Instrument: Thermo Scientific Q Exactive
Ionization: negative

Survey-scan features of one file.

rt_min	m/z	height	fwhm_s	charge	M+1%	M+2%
16.49	156.936	4.3e4	37	-	-	-
16.50	274.873	3.5e5	33	-	-	-
16.50	178.884	1.3e5	35	-	-	-
16.50	166.082	3.9e4	90	-	-	-
16.51	312.891	1.2e5	35	-	-	-
16.51	356.862	9.5e4	35	-	-	-
16.51	270.926	5.5e4	26	-	-	-
16.51	294.906	4.4e4	44	-	-	-
16.52	78.937	7.9e4	16	-	-	-
16.52	154.940	5.2e4	25	-	-	-
16.53	198.983	7.7e4	40	-	-	-
16.54	196.904	5.8e4	20	-	-	-
16.54	258.950	3.7e4	29	-	-	-
16.56	96.939	2.2e5	8	-	-	-
16.57	197.895	1.3e5	34	-	-	-
16.57	95.010	9.9e4	16	-	-	-
16.57	176.944	4.5e4	37	-	-	-
16.58	252.924	3.6e5	38	-	-	-
16.58	352.850	1.0e5	31	1	24	-
16.58	196.902	7.7e4	21	-	-	-
16.58	294.994	4.5e4	48	-	-	-
16.58	278.921	3.8e4	38	-	-	-
16.59	97.000	2.3e5	10	-	-	-
16.59	330.902	1.2e5	35	-	-	-
16.59	95.976	8.0e4	38	-	-	-
16.59	372.971	6.6e4	27	-	-	-
16.60	234.914	3.6e5	36	-	-	-
16.61	192.911	1.5e5	48	-	-	-
16.62	78.981	7.3e4	9	-	-	-
16.63	273.883	1.7e5	25	-	-	-
16.64	350.861	1.2e5	23	-	-	-
16.64	348.913	7.2e4	35	-	-	-
16.65	274.880	5.4e4	19	-	-	-
16.65	270.889	4.7e4	24	-	-	-
16.66	155.065	6.4e4	7	-	-	-
16.66	122.025	4.0e4	22	-	-	-
16.67	279.233	8.3e4	2	-	-	-
16.67	252.039	3.8e4	21	-	-	-
16.68	78.936	7.3e4	19	-	-	-
16.70	86.000	2.1e5	107	-	-	-
